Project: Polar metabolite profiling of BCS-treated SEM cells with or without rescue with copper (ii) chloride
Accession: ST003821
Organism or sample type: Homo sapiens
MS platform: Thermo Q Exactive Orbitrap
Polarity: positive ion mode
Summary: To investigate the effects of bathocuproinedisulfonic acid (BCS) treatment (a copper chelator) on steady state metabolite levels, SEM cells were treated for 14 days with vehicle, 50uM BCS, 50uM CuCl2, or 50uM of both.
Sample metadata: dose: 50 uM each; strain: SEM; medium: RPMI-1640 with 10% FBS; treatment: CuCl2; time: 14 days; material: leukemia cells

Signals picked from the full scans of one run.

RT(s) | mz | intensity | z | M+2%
116 | 337.103 | 9.9e5 | - | -
116 | 207.174 | 9.7e5 | - | -
116 | 554.284 | 9.3e5 | 1 | -
118 | 703.569 | 1.8e7 | 1 | 11
118 | 260.164 | 3.2e6 | 1 | -
118 | 813.677 | 1.6e6 | - | -
118 | 279.158 | 1.5e6 | - | -
118 | 317.210 | 1.5e6 | - | -
118 | 675.536 | 1.4e6 | 1 | -
118 | 171.138 | 1.4e6 | - | -
118 | 265.179 | 1.3e6 | - | -
118 | 301.215 | 1.2e6 | - | -
118 | 233.153 | 9.7e5 | - | -
118 | 333.205 | 9.1e5 | - | -
118 | 263.164 | 8.6e5 | - | -
118 | 384.294 | 8.4e5 | - | -
119 | 303.231 | 1.1e6 | - | -
119 | 299.199 | 1.0e6 | - | -
119 | 550.351 | 9.9e5 | - | -
119 | 209.060 | 8.9e5 | - | -
119 | 316.211 | 8.9e5 | - | -
119 | 243.183 | 8.6e5 | - | -
121 | 239.128 | 8.4e6 | 1 | -
121 | 309.226 | 2.3e6 | - | -
121 | 158.154 | 1.7e6 | - | -
121 | 191.164 | 1.4e6 | - | -
121 | 378.986 | 1.2e6 | - | -
122 | 228.196 | 7.3e6 | 1 | -
122 | 264.078 | 7.0e6 | 1 | 28
122 | 358.367 | 1.5e6 | 1 | -
122 | 276.159 | 9.2e5 | - | -
122 | 209.153 | 8.5e5 | - | -
122 | 192.138 | 8.2e5 | - | -
124 | 335.105 | 1.8e7 | 1 | -
124 | 160.043 | 1.5e7 | 1 | 3
124 | 176.070 | 8.0e6 | 1 | -
124 | 524.371 | 3.7e6 | 1 | -
124 | 217.107 | 1.4e6 | - | -
124 | 393.158 | 1.3e6 | - | -
124 | 356.013 | 1.2e6 | - | -
124 | 114.037 | 8.4e5 | - | -
125 | 211.096 | 1.1e7 | 1 | -
125 | 251.185 | 3.6e6 | 1 | -
125 | 163.133 | 2.0e6 | - | -
125 | 250.063 | 1.2e6 | - | -
125 | 522.355 | 1.2e6 | - | -
125 | 357.087 | 9.2e5 | - | -
127 | 233.081 | 2.1e6 | - | -
127 | 496.339 | 1.9e6 | 1 | -
127 | 392.169 | 1.8e6 | 1 | -
127 | 331.189 | 1.2e6 | - | -
130 | 237.169 | 1.1e6 | - | -
130 | 357.132 | 1.0e6 | 1 | -
130 | 476.305 | 9.3e5 | - | -
130 | 216.196 | 8.7e5 | - | -
131 | 226.180 | 1.1e7 | 1 | -
131 | 244.190 | 5.8e6 | 1 | -
131 | 432.279 | 1.2e6 | - | -
131 | 198.185 | 8.3e5 | - | -
133 | 236.047 | 1.2e6 | - | -
134 | 459.067 | 9.8e6 | 1 | 8
134 | 193.143 | 2.2e6 | - | -
134 | 388.253 | 1.7e6 | 1 | -
134 | 517.120 | 9.5e5 | - | -
136 | 135.102 | 7.7e6 | 1 | -
136 | 344.227 | 2.2e6 | - | -
137 | 212.164 | 1.5e6 | - | -
137 | 271.096 | 9.0e5 | 1 | -
139 | 222.032 | 4.9e6 | 1 | 31
139 | 300.201 | 2.7e6 | - | -
139 | 283.175 | 2.2e6 | - | -
139 | 427.094 | 1.5e6 | - | -
140 | 192.159 | 2.6e7 | 1 | -
140 | 239.149 | 1.5e7 | 1 | 2
140 | 256.175 | 3.3e6 | - | -
140 | 445.051 | 3.0e6 | 1 | -
140 | 302.195 | 2.3e6 | - | -
140 | 137.060 | 1.6e6 | - | -
140 | 198.149 | 1.5e6 | - | -
140 | 174.149 | 1.5e6 | - | -
140 | 245.138 | 1.3e6 | - | -
140 | 365.007 | 1.2e6 | - | -
140 | 172.133 | 1.1e6 | - | -
140 | 154.050 | 1.1e6 | - | -
140 | 180.102 | 1.0e6 | - | -
140 | 367.004 | 9.1e5 | - | -
142 | 431.035 | 1.2e6 | 1 | -
143 | 195.123 | 1.6e7 | 1 | 1
143 | 212.149 | 8.9e5 | - | -
149 | 114.091 | 6.7e6 | 1 | -
151 | 139.087 | 1.2e6 | 1 | -
155 | 167.081 | 1.0e6 | - | -
157 | 127.039 | 4.8e6 | 1 | -
157 | 256.081 | 1.1e6 | 1 | -
160 | 138.091 | 3.0e6 | 1 | -
161 | 125.071 | 1.2e6 | - | -
164 | 149.023 | 3.0e6 | - | -
166 | 151.096 | 9.0e6 | 1 | -
166 | 168.123 | 2.1e6 | 1 | -
170 | 100.076 | 9.2e5 | - | -
173 | 197.044 | 5.0e6 | 1 | -
173 | 96.044 | 1.7e6 | - | -
173 | 111.055 | 9.6e5 | - | -
175 | 169.097 | 3.0e6 | 1 | -
176 | 137.071 | 1.3e6 | 1 | -
178 | 417.020 | 3.2e6 | 1 | 8
179 | 155.081 | 9.2e6 | 1 | -
179 | 84.044 | 1.2e6 | - | -
179 | 163.039 | 8.2e5 | 1 | -
181 | 83.060 | 1.5e6 | - | -
181 | 202.180 | 1.4e6 | 1 | -
181 | 253.104 | 1.0e6 | - | -
184 | 123.055 | 4.9e6 | 1 | 1
184 | 149.023 | 3.1e6 | - | -
194 | 242.066 | 3.2e6 | 1 | -
194 | 113.023 | 1.1e6 | - | -
194 | 181.050 | 8.9e5 | - | -
206 | 141.066 | 2.1e6 | 1 | -
206 | 311.073 | 1.2e6 | 1 | -
210 | 127.039 | 5.1e6 | 1 | -
210 | 289.091 | 4.6e6 | 1 | 2
212 | 185.092 | 3.1e7 | 1 | 1
213 | 466.906 | 5.9e6 | 1 | 19
213 | 878.871 | 5.2e6 | 1 | 33
213 | 167.081 | 2.8e6 | 1 | -
213 | 122.096 | 1.9e6 | - | -
213 | 149.071 | 1.1e6 | - | -
215 | 170.081 | 6.5e6 | 1 | -
215 | 873.915 | 5.0e6 | 1 | 33
215 | 478.952 | 1.7e6 | - | -
215 | 482.904 | 1.4e6 | 1 | 16
215 | 152.071 | 1.1e6 | - | -
216 | 450.932 | 1.7e7 | 1 | 13
219 | 477.949 | 9.6e6 | - | -
219 | 232.154 | 5.8e6 | 1 | -
219 | 113.071 | 4.3e6 | 1 | -
219 | 149.023 | 3.1e6 | - | -
219 | 479.944 | 1.5e6 | 1 | 9
219 | 127.086 | 1.2e6 | 1 | -
219 | 217.070 | 1.0e6 | - | -
219 | 168.065 | 1.0e6 | 1 | -
221 | 212.095 | 1.2e7 | 1 | 5
221 | 187.060 | 1.4e6 | 1 | -
221 | 846.897 | 1.4e6 | 1 | 30
222 | 445.964 | 3.6e6 | - | -
225 | 99.055 | 1.1e6 | - | -
228 | 445.976 | 1.9e8 | 1 | 13
228 | 410.939 | 3.4e6 | - | -
229 | 143.081 | 1.7e6 | - | -
234 | 446.009 | 1.1e6 | - | -
235 | 449.967 | 8.8e5 | - | -
238 | 180.087 | 2.0e6 | - | -
238 | 841.941 | 1.8e6 | 1 | -
238 | 171.076 | 1.7e6 | 1 | -
238 | 445.951 | 1.3e6 | - | -
244 | 88.112 | 1.2e6 | - | -
244 | 172.060 | 1.0e6 | 1 | -
248 | 112.039 | 8.5e5 | - | -
250 | 143.081 | 1.6e6 | - | -
263 | 143.081 | 5.8e6 | 1 | -
266 | 102.128 | 1.0e6 | - | -
267 | 88.112 | 1.2e6 | - | -
269 | 220.118 | 9.2e6 | 1 | -
269 | 243.050 | 2.1e6 | - | -
269 | 117.085 | 1.7e6 | - | -
271 | 414.027 | 8.6e5 | - | -
273 | 114.066 | 4.2e6 | 1 | -
274 | 117.085 | 3.2e6 | - | -
274 | 129.066 | 1.6e6 | - | -
285 | 89.997 | 1.4e6 | - | -
286 | 149.023 | 2.5e6 | - | -
289 | 129.104 | 1.1e6 | - | -
292 | 176.113 | 4.9e6 | - | -
292 | 89.996 | 1.4e6 | - | -
296 | 201.087 | 1.1e6 | - | -
298 | 88.112 | 9.4e5 | - | -
299 | 176.113 | 1.7e7 | - | -
306 | 88.076 | 2.7e6 | 1 | -
308 | 166.086 | 1.2e7 | 1 | 1
309 | 176.113 | 3.3e7 | - | -
309 | 129.105 | 2.3e7 | - | -
309 | 120.081 | 8.0e6 | - | -
309 | 175.110 | 2.5e6 | - | -
309 | 128.101 | 1.6e6 | - | -
318 | 89.997 | 1.5e6 | - | -
320 | 173.092 | 3.6e6 | 1 | -
324 | 132.102 | 1.5e6 | - | -
327 | 129.105 | 5.2e6 | - | -
328 | 86.096 | 1.6e6 | - | -
330 | 809.973 | 4.1e7 | 1 | 23
330 | 413.993 | 4.6e6 | - | -
330 | 89.997 | 2.0e6 | - | -
330 | 130.159 | 2.0e6 | 1 | -
336 | 414.004 | 4.0e8 | 1 | 8
336 | 378.967 | 5.1e6 | 1 | -
336 | 528.074 | 9.8e5 | 1 | -
338 | 413.982 | 2.7e6 | - | -
338 | 414.033 | 2.3e6 | - | -
338 | 813.970 | 9.0e5 | - | -
340 | 413.967 | 1.0e6 | - | -
